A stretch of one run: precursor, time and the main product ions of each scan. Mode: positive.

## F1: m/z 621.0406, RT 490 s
moz = { 146.8726, 148.8906, 232.9832, 250.9960, 252.2692, 262.2519, 264.2686, 265.2574, 269.0047, 282.2804, 324.9070, 337.2745, 342.9176, 356.3501, 360.9289, 363.2922, 427.0108, 445.0237, 459.0385, 487.0630, 500.9169, 518.9387, 525.8992, 526.8895, 543.9234, 544.9047, 560.9623, 584.5787, 590.5854, 590.6206, 602.5892, 603.0324, 603.5294, 619.0854, 621.0402 };
int = { 5, 2, 6, 6, 15, 7, 65, 2, 6, 10, 10, 5, 14, 3, 7, 2, 54, 76, 2, 2, 3, 3, 2, 2, 2, 3, 3, 3, 9, 2, 43, 63, 2, 2, 100 };

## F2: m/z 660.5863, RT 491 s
moz = { 250.9928, 252.2689, 262.2506, 264.2686, 269.0066, 282.2848, 283.2631, 297.2803, 311.2960, 337.2702, 339.2898, 342.9179, 360.9276, 362.2820, 384.9608, 388.2894, 389.3094, 427.0136, 445.0227, 468.0365, 485.0482, 487.0684, 561.9303, 562.9180, 584.5707, 590.5908, 602.5860, 603.0288, 620.5988, 621.0421, 625.5499, 642.5724, 642.6258, 643.5723, 658.4968, 660.5930 };
int = { 1, 2, 1, 11, 2, 2, 6, 1, 3, 1, 1, 3, 3, 1, 1, 1, 1, 8, 24, 1, 1, 2, 1, 1, 1, 2, 12, 19, 32, 33, 2, 1, 1, 1, 1, 100 };

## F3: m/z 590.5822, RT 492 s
moz = { 81.0761, 149.1298, 236.2402, 250.2524, 250.2700, 252.2709, 264.2696, 278.2890, 282.2821, 572.5874, 590.5911 };
int = { 1, 3, 2, 9, 3, 8, 61, 5, 13, 11, 100 };

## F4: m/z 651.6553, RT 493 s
moz = { 59.0626, 252.2681, 264.2689, 282.2795, 289.2542, 341.3070, 342.3097, 364.2920, 384.3830, 590.5870, 618.6205, 630.5585, 630.6194, 648.5711, 648.6299, 651.6546 };
int = { 4, 8, 39, 6, 2, 3, 5, 3, 2, 10, 7, 7, 34, 23, 100, 33 };

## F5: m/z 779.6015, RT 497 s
moz = { 183.0647, 184.0712, 387.2898, 388.2950, 392.2909, 393.2954, 407.3138, 409.3391, 479.3752, 480.3811, 491.3446, 492.3496, 505.3856, 506.3915, 599.5041, 603.5356, 604.5426, 638.5511, 652.6270, 655.6172, 685.5057, 687.5553, 704.5822, 744.6294, 745.3003, 745.4750, 745.5910, 762.6324, 779.6050 };
int = { 5, 3, 3, 2, 3, 2, 1, 1, 2, 2, 1, 1, 1, 2, 4, 2, 22, 2, 2, 5, 3, 2, 13, 6, 2, 2, 54, 3, 100 };

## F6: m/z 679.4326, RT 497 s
moz = { 455.1954, 511.2420, 567.2782, 567.3068, 623.3145, 623.3554, 623.3782, 623.4078, 679.4373 };
int = { 6, 100, 17, 75, 2, 25, 37, 2, 61 };

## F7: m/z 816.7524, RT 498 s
moz = { 184.0730, 185.0758, 798.6965, 814.1240 };
int = { 100, 20, 10, 7 };

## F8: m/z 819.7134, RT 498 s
moz = { 184.0727, 185.0754, 186.0769, 761.5874, 799.7000, 816.7005, 817.7089, 819.7098 };
int = { 43, 13, 9, 4, 4, 2, 100, 85 };

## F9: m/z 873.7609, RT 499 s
moz = { 184.0727, 778.6158, 797.6968, 815.7032, 837.6873, 841.7183, 873.7607 };
int = { 26, 3, 2, 100, 5, 85, 41 };

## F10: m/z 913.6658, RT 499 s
moz = { 184.0726, 492.3683, 556.3456, 615.4208, 764.5671, 794.5762, 797.7025, 815.7009, 841.7173, 854.5945, 873.6826, 873.7585, 913.6708 };
int = { 3, 1, 2, 1, 1, 1, 1, 38, 9, 1, 1, 13, 100 };

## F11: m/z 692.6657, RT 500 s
moz = { 59.0628, 265.2529, 280.2620, 316.2718, 341.3047, 342.3083, 343.3091, 355.2845, 381.3011, 383.3174, 385.2747, 390.3076, 391.3134, 393.3015, 395.3143, 397.3325, 407.3157, 409.3316, 421.3370, 454.4238, 549.4870, 573.4889, 577.5193, 587.5065, 601.5186, 628.5603, 637.5466, 652.6522, 653.5529, 654.5656, 657.5710, 670.5578, 670.6281, 670.6725, 675.5831, 692.6636 };
int = { 9, 3, 2, 3, 4, 9, 5, 19, 33, 6, 40, 5, 7, 22, 28, 3, 10, 7, 3, 2, 17, 2, 38, 11, 18, 2, 2, 6, 4, 69, 9, 31, 9, 3, 23, 100 };

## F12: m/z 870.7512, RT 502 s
moz = { 59.0630, 184.0727, 185.0757, 632.6339, 760.5861, 794.6887, 812.6962, 817.7079, 818.7090, 870.7458 };
int = { 2, 12, 2, 4, 2, 13, 3, 2, 78, 100 };

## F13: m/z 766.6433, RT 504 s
moz = { 184.0737, 467.3762, 493.3898, 577.5184, 579.5350, 580.5420, 619.5296, 625.5193, 695.5583 };
int = { 5, 11, 18, 11, 5, 15, 28, 10, 100 };

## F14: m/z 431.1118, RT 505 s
moz = { 116.9667, 195.0354, 237.0827, 367.3214, 431.1119 };
int = { 5, 64, 100, 41, 5 };

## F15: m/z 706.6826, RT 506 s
moz = { 59.0632, 264.2681, 341.3044, 605.5513, 630.6191, 645.5457, 648.6270, 673.5763, 690.6074, 704.4518, 706.6840 };
int = { 13, 1, 1, 1, 4, 18, 1, 1, 1, 1, 100 };

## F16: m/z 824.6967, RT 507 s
moz = { 264.2696, 630.6224, 644.6328, 645.5453, 706.5917, 706.6841, 824.6900 };
int = { 4, 5, 5, 6, 2, 100, 38 };

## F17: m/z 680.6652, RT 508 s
moz = { 239.2366, 245.2261, 263.2368, 339.2907, 367.3217, 379.2851, 381.3007, 383.3163, 407.3160, 409.3321, 575.5037, 603.5355, 631.5689, 663.5557, 666.6179, 678.4329 };
int = { 3, 2, 9, 4, 4, 13, 7, 78, 100, 5, 99, 8, 16, 3, 6, 2 };

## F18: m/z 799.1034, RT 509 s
moz = { 59.0629, 217.0176, 239.2393, 287.2361, 313.2794, 379.2855, 381.3000, 383.3173, 393.0333, 406.0304, 407.3158, 409.3301, 409.7451, 411.0454, 575.4642, 575.4992, 587.0605, 599.5235, 603.5432, 605.0746, 627.5353, 670.5994, 680.5844, 687.5703, 704.5142, 704.5414, 704.5828, 704.6747, 799.1085 };
int = { 8, 50, 2, 2, 3, 8, 3, 59, 3, 3, 61, 5, 2, 77, 3, 100, 7, 6, 8, 16, 2, 3, 43, 2, 4, 4, 36, 3, 13 };

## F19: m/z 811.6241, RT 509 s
moz = { 175.1470, 177.1631, 183.0652, 184.0727, 185.0756, 197.0804, 217.0179, 221.0791, 233.1148, 235.0955, 271.1336, 313.2829, 315.1589, 325.1847, 379.2878, 383.3170, 407.3178, 411.0452, 575.5047, 587.0560, 603.5375, 605.0756, 616.1816, 617.1771, 680.5836, 704.5195, 704.5844, 729.5558, 747.5726, 761.5795, 779.5956, 793.6163, 798.6481, 799.1111, 799.2488, 811.6176 };
int = { 1, 1, 1, 8, 1, 2, 7, 1, 1, 2, 1, 1, 1, 1, 1, 5, 7, 14, 10, 2, 1, 4, 1, 10, 6, 1, 4, 1, 2, 1, 11, 17, 4, 2, 11, 100 };

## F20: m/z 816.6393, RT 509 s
moz = { 184.0730, 185.0762, 617.1815, 758.5709, 779.6021, 793.6208, 798.6913, 799.2557, 811.2134, 811.6199, 814.1209 };
int = { 100, 13, 8, 4, 7, 10, 5, 3, 6, 53, 4 };

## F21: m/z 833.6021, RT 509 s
moz = { 184.0728, 688.6326, 816.7069, 829.7185, 833.6069 };
int = { 28, 2, 5, 100, 53 };

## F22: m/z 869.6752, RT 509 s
moz = { 59.0633, 184.0725, 197.0797, 235.0946, 729.5615, 793.6157, 801.5827, 811.6428, 816.7066, 829.7168, 833.6056, 833.7092, 851.6685, 869.6803 };
int = { 5, 2, 2, 1, 3, 14, 2, 2, 2, 39, 55, 5, 1, 100 };

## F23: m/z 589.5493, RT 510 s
moz = { 201.0435, 219.0549, 395.0712, 575.4074, 575.5027, 589.5575 };
int = { 4, 3, 14, 2, 100, 53 };

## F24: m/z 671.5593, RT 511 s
moz = { 262.2530, 263.2558, 264.2693, 265.2714, 601.6102, 613.6104, 631.5685, 631.6198, 669.4885, 671.5648 };
int = { 4, 3, 3, 2, 1, 3, 43, 25, 1, 100 };

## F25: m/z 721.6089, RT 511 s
moz = { 59.0631, 671.5638, 671.6118, 685.5388 };
int = { 10, 8, 10, 100 };

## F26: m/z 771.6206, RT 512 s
moz = { 59.0632, 498.3933, 580.5319, 671.5675, 671.6221, 685.5399, 721.4124, 721.5096, 721.5892, 771.6129 };
int = { 3, 2, 4, 7, 5, 84, 2, 44, 100, 33 };

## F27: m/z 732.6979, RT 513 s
moz = { 59.0629, 184.0730, 185.0753, 409.3233, 410.3331, 433.3289, 435.3481, 491.4044, 591.5312, 599.4979, 627.5225, 648.5472, 656.6346, 714.5914, 715.5890, 732.6961 };
int = { 17, 100, 4, 3, 3, 3, 16, 3, 4, 6, 3, 6, 5, 2, 4, 100 };

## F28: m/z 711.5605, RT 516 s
moz = { 407.3166, 409.3324, 429.3004, 431.3153, 433.3298, 601.5194, 623.4996, 689.5764, 706.5984, 706.6806, 709.3024, 711.5541 };
int = { 10, 8, 1, 1, 1, 13, 1, 2, 24, 5, 1, 100 };

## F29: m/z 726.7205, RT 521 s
moz = { 658.6099, 724.5389, 724.6066, 724.6891 };
int = { 100, 17, 7, 5 };

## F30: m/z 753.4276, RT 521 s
moz = { 361.2742, 362.2763, 364.2545, 612.5342, 658.6129, 724.5453, 724.5908, 724.6145, 724.6919, 726.5589, 726.6051, 726.6389, 726.6532, 726.7049, 753.4296 };
int = { 5, 3, 2, 2, 100, 13, 4, 3, 3, 21, 3, 2, 3, 19, 62 };

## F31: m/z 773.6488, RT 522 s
moz = { 59.0645, 184.0730, 185.0758, 361.2762, 364.2724, 379.3927, 390.3234, 485.2802, 612.5524, 632.5718, 649.0184, 655.5546, 658.6124, 658.6849, 659.5958, 694.5258, 715.4617, 724.5159, 724.5355, 724.5822, 724.6721, 726.4028, 726.4954, 726.5367, 726.5690, 726.6083, 726.7021, 735.6484, 736.3908, 751.2017, 753.3472, 753.4287, 753.4949, 753.5706, 753.6287, 753.6520 };
int = { 10, 10, 3, 5, 4, 3, 3, 3, 3, 2, 3, 3, 79, 3, 3, 4, 3, 3, 6, 7, 3, 3, 5, 7, 9, 4, 17, 3, 2, 3, 2, 100, 3, 51, 5, 4 };

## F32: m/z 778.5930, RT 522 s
moz = { 182.0806, 184.0737, 221.0469, 260.1272, 302.1788, 316.1916, 387.2883, 389.2975, 392.2936, 393.2923, 473.3291, 491.3424, 505.4022, 575.5061, 576.4376, 579.5366, 632.5623, 637.5345, 658.6168, 688.6199, 694.5365, 724.5592, 726.5588, 726.6140, 726.7209, 737.5851, 743.6201, 743.6641, 753.4304, 753.4675, 753.5604, 753.5956, 753.6797, 761.6359, 773.5295, 773.6242 };
int = { 20, 8, 3, 5, 3, 4, 12, 3, 6, 3, 5, 6, 3, 17, 4, 3, 3, 5, 29, 4, 3, 4, 5, 4, 5, 3, 23, 3, 32, 4, 11, 10, 4, 9, 14, 100 };

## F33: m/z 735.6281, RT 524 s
moz = { 59.0633, 184.0730, 185.0748, 262.2537, 597.4839, 617.1869, 626.6226, 644.6345, 662.5400, 662.6382 };
int = { 2, 16, 2, 4, 3, 3, 3, 24, 100, 9 };

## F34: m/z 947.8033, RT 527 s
moz = { 59.0637, 411.3487, 455.3162, 573.4884, 607.5667, 651.5371, 739.5836, 756.6144, 756.7122, 865.7125, 944.7996, 947.8049 };
int = { 2, 12, 3, 1, 3, 3, 1, 50, 1, 2, 1, 100 };

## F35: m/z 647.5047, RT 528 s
moz = { 67.0579, 143.0843, 145.0975, 147.1165, 149.0234, 157.1094, 159.1157, 201.1610, 245.2296, 263.2364, 313.1645, 313.2734, 319.2682, 361.2794, 549.4931, 645.4523, 645.4937, 647.5037 };
int = { 1, 1, 1, 1, 2, 1, 1, 1, 1, 1, 1, 14, 1, 1, 1, 1, 2, 100 };

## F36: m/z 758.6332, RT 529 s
moz = { 184.0732, 197.0811, 409.3306, 411.3470, 437.3628, 485.3616, 625.5189, 653.5494, 695.5445, 709.5568, 727.5674, 741.6024 };
int = { 62, 12, 4, 3, 3, 3, 3, 2, 3, 5, 100, 3 };

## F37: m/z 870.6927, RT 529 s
moz = { 184.0730, 195.0339, 573.4893, 656.5632, 727.5615, 758.5693, 797.6183, 797.7209, 812.6152, 870.6951 };
int = { 15, 1, 1, 1, 2, 38, 11, 2, 3, 100 };

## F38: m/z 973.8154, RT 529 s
moz = { 59.0630, 184.0736, 758.5710, 797.6323, 812.6088, 870.6961, 973.8173 };
int = { 3, 8, 12, 3, 2, 100, 97 };

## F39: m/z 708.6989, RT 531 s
moz = { 59.0638, 264.2690, 265.2516, 381.2982, 383.3152, 409.3313, 411.3465, 435.3463, 437.3605, 547.4706, 575.5026, 577.5170, 603.5342, 632.6338, 650.6455, 682.5972, 687.5543, 691.5880, 706.4557, 708.6885 };
int = { 13, 1, 1, 1, 2, 45, 8, 11, 2, 1, 13, 4, 24, 5, 1, 4, 7, 2, 2, 100 };

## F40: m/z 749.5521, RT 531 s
moz = { 59.0632, 184.0722, 197.0799, 272.9236, 290.9330, 308.9469, 337.2753, 407.3672, 409.3300, 411.3472, 432.3492, 433.3566, 435.3453, 451.3674, 553.1589, 575.4984, 591.1746, 599.5019, 601.5264, 603.5313, 609.1897, 632.6346, 650.6537, 695.5414, 708.6189, 708.7008, 709.5634, 723.5215, 723.6260, 727.5665, 727.6332, 744.4661, 744.5861, 744.6658, 744.6903, 749.5499 };
int = { 28, 6, 14, 5, 8, 3, 2, 2, 14, 5, 5, 5, 5, 3, 2, 5, 8, 86, 4, 35, 12, 7, 2, 3, 18, 24, 4, 3, 10, 16, 2, 5, 51, 2, 3, 100 };

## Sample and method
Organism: Rattus norvegicus
Preparation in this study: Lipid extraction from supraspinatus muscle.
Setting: left shoulder
Health: rotator cuff tear
Material: supraspinatus muscle
Time: 30 days after surgery
Title: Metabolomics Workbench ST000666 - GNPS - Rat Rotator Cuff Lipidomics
